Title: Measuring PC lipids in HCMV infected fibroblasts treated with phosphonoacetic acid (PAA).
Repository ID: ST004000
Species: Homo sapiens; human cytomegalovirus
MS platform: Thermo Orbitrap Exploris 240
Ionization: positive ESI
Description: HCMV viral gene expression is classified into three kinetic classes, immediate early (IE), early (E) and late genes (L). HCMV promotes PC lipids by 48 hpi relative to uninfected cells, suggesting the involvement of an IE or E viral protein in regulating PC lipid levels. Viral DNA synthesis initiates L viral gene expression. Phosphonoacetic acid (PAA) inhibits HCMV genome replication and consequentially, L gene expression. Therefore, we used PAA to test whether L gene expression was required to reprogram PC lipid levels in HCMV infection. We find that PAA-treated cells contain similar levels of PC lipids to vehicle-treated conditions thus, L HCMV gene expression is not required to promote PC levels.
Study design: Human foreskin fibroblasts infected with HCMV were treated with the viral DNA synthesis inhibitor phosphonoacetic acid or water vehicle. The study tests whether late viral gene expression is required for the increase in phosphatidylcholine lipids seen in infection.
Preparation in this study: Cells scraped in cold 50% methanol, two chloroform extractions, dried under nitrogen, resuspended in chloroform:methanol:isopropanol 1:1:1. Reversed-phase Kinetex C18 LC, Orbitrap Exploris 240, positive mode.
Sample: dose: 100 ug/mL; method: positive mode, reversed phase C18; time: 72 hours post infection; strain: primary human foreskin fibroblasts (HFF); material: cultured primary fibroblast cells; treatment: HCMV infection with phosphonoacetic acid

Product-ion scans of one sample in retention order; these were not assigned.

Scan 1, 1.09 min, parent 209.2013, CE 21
- 134.8716[2]
- 149.0226[2]
- 209.2012[100]

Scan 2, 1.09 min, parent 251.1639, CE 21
- 71.9887[16]
- 98.9843[20]
- 215.0895[16]
- 223.0767[19]
- 251.1634[100]

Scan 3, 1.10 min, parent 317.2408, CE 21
- 51.0703[26]
- 67.8893[27]
- 102.1278[100]
- 164.1819[31]
- 194.9550[26]

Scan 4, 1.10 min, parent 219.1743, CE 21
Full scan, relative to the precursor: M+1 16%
- 50.3243[4]
- 96.2922[4]
- 109.5552[5]
- 117.4146[4]
- 119.1668[4]
- 143.6193[4]
- 153.5359[4]
- 219.1742[100]

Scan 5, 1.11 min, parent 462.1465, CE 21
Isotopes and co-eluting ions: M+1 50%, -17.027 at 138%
- 61.9430[82]
- 66.9786[80]
- 93.0276[100]
- 101.9065[87]
- 167.1362[80]
- 206.8805[79]
- 207.2081[76]
- 301.2760[88]

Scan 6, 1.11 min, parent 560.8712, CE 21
- 203.0857[100]
- 356.7834[18]
- 387.8556[17]
- 534.3978[16]

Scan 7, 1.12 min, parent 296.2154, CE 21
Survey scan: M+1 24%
- 60.0718[8]
- 64.0273[8]
- 90.9766[21]
- 125.1072[29]
- 131.0252[7]
- 138.0458[7]
- 190.2219[8]
- 202.0663[15]
- 203.0860[49]
- 206.9830[9]
- 207.1855[50]
- 253.0064[7]
- 296.2155[100]

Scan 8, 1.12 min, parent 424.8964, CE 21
- 158.9641[100]
- 378.0030[28]
- 393.8734[24]
- 396.2419[26]
- 424.8958[80]

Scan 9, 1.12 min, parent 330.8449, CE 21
- 94.9585[18]
- 96.1309[18]
- 104.9789[21]
- 133.0262[19]
- 140.0806[20]
- 141.0551[20]
- 203.0850[100]

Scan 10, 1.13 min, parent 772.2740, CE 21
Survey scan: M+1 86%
- 144.9425[42]
- 157.0533[42]
- 157.9997[45]
- 164.8972[51]
- 173.9139[45]
- 295.1026[49]
- 311.0708[52]
- 404.6528[48]
- 414.4187[46]
- 504.2865[49]
- 772.2777[100]

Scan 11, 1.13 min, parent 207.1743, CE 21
- 125.1074[41]
- 134.1356[14]
- 207.1747[100]

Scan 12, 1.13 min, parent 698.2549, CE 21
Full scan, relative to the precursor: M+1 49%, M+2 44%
- 82.8990[17]
- 88.9597[14]
- 105.0583[13]
- 221.0843[50]
- 225.0431[20]
- 235.2970[16]
- 239.0944[42]
- 250.0561[16]
- 295.1032[24]
- 299.0615[33]
- 313.1136[14]
- 369.1218[36]
- 394.0848[14]
- 432.3930[15]
- 538.9082[15]
- 612.3090[15]
- 698.2558[100]

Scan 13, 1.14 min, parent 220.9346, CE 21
- 74.0657[18]
- 90.9767[47]
- 134.1777[16]
- 163.8580[17]
- 203.0853[100]

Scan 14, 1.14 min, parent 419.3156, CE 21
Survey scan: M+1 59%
- 109.9837[69]
- 264.1505[76]
- 339.2955[100]
- 387.2605[81]

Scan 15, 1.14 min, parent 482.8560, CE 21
- 55.9457[17]
- 104.1017[24]
- 203.0852[100]
- 299.1550[21]
- 356.6642[18]

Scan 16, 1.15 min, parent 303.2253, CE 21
- 51.9452[15]
- 53.9337[15]
- 74.0832[14]
- 84.0505[14]
- 102.1276[66]
- 202.0777[100]

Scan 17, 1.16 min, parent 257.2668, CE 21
- 96.1105[6]
- 132.9198[7]
- 147.1311[7]
- 157.0424[8]
- 195.0134[6]
- 202.0780[42]
- 203.0847[12]
- 257.2668[100]

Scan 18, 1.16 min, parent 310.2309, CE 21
- 202.0777[100]
- 203.0834[28]
- 207.1860[54]
- 239.0453[17]
- 239.0805[15]
- 310.2316[58]

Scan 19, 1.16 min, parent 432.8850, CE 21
- 89.9773[16]
- 98.9843[38]
- 109.0929[16]
- 202.0779[100]
- 203.0846[21]
- 209.9233[19]
- 210.9501[15]
- 275.7681[18]
- 285.1429[15]
- 294.2525[16]
- 348.1684[15]
- 400.8791[16]

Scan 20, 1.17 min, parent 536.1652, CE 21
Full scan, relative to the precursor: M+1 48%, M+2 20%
- 86.0554[18]
- 157.1730[20]
- 202.0775[100]
- 203.0833[32]
- 293.9862[19]
- 299.0623[46]
- 323.9020[22]
- 415.0321[33]
- 455.1077[22]
- 455.1991[18]
- 498.3051[22]
- 536.1652[81]

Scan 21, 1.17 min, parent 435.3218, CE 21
- 65.9742[14]
- 118.0286[13]
- 173.8671[13]
- 186.9469[16]
- 202.0782[100]
- 218.0463[13]
- 349.1232[13]

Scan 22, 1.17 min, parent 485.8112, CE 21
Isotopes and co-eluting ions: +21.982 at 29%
- 141.9990[17]
- 189.8528[17]
- 202.0775[100]
- 203.0844[20]
- 216.1007[16]
- 363.7899[34]
- 408.7874[31]
- 471.7949[31]

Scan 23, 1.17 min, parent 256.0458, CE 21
- 79.9928[7]
- 115.8686[7]
- 131.9502[7]
- 176.1806[7]
- 194.0093[50]
- 202.0776[39]
- 203.0852[13]
- 256.0459[100]

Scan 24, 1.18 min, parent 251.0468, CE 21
- 98.9841[24]
- 185.0955[14]
- 202.0777[100]
- 217.8310[17]
- 223.0756[28]
- 233.2251[17]
- 251.0470[99]

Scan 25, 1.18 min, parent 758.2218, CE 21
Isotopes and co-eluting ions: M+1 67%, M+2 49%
- 126.8438[3]
- 149.0450[8]
- 166.9159[2]
- 167.0552[4]
- 221.0842[6]
- 225.0432[4]
- 239.0950[9]
- 281.0514[14]
- 285.0092[3]
- 299.0618[27]
- 335.9764[3]
- 341.0181[10]
- 344.9766[4]
- 355.0695[14]
- 359.0286[18]
- 415.0358[15]
- 429.0902[15]
- 440.8774[2]
- 503.1067[13]
- 625.1418[2]
- 758.2219[100]

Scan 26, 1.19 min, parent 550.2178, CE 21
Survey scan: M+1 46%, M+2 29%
- 82.0739[18]
- 117.0294[19]
- 130.0048[17]
- 134.1383[16]
- 134.8944[17]
- 202.0780[100]
- 203.0855[20]
- 239.0952[30]
- 271.3248[18]
- 452.4068[17]
- 550.2180[23]

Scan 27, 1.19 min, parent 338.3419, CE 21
- 50.9037[7]
- 53.9638[7]
- 57.0247[7]
- 81.8728[8]
- 194.9874[7]
- 202.0779[42]
- 203.0841[10]
- 330.6775[7]
- 338.3417[100]

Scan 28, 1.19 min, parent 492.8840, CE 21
- 55.0619[8]
- 102.1277[100]
- 108.0998[8]
- 158.9643[22]
- 184.8037[10]
- 196.0594[8]
- 202.0778[52]
- 203.0851[11]
- 391.3789[9]
- 492.8862[9]

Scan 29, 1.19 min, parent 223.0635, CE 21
- 63.9588[17]
- 140.9124[19]
- 149.0236[19]
- 160.0375[16]
- 166.1768[17]
- 168.2105[18]
- 202.0780[100]
- 203.0855[17]
- 223.0633[81]

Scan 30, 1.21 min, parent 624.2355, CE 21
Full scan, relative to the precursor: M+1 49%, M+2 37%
- 79.0769[25]
- 102.8917[29]
- 127.9381[34]
- 130.0383[28]
- 221.0842[62]
- 246.0938[29]
- 295.1041[37]
- 326.7350[25]
- 433.9566[27]
- 624.2365[100]

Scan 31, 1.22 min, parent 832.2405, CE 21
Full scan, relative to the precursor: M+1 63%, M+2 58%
- 211.8473[4]
- 221.0834[10]
- 237.0022[5]
- 239.0948[9]
- 281.0509[10]
- 299.0620[17]
- 355.0700[43]
- 359.0283[11]
- 371.0034[5]
- 406.7485[4]
- 415.0371[9]
- 429.0887[9]
- 832.2407[100]

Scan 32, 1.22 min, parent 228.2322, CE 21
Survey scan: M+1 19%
- 54.8008[5]
- 77.9265[5]
- 106.2440[5]
- 121.4827[5]
- 145.6963[5]
- 147.5027[4]
- 181.4197[5]
- 191.3800[4]
- 196.7283[5]
- 228.2322[100]

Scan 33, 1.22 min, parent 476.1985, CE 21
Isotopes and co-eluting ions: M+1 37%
- 77.0770[92]
- 140.1600[100]
- 141.0865[90]
- 154.9930[88]
- 312.8818[94]
- 339.0424[93]
- 443.1472[96]
- 472.0931[100]

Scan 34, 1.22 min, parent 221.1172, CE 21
- 90.9768[17]
- 221.1175[100]

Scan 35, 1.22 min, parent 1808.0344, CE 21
- 183.2887[11]
- 203.0854[100]
- 212.3660[12]
- 304.1002[11]
- 441.3460[15]
- 471.8752[13]

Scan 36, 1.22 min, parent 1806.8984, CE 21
- 203.0857[100]
- 340.7429[13]
- 429.1192[12]
- 737.7209[13]
- 1163.2086[14]
- 1300.9022[15]
- 1342.3550[15]

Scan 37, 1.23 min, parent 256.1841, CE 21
- 59.0036[2]
- 70.9797[2]
- 194.0093[14]
- 256.1842[100]

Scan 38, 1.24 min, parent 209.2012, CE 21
- 149.0233[2]
- 209.2011[100]

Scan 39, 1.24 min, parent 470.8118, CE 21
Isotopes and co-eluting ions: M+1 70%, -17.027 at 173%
- 75.9941[16]
- 104.9063[20]
- 203.0850[100]
- 250.0296[17]
- 266.3201[18]
- 429.4831[18]

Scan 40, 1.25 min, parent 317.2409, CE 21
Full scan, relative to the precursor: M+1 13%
- 50.0018[25]
- 70.9017[25]
- 77.0867[26]
- 102.1277[100]
- 119.0201[25]
- 203.0144[26]
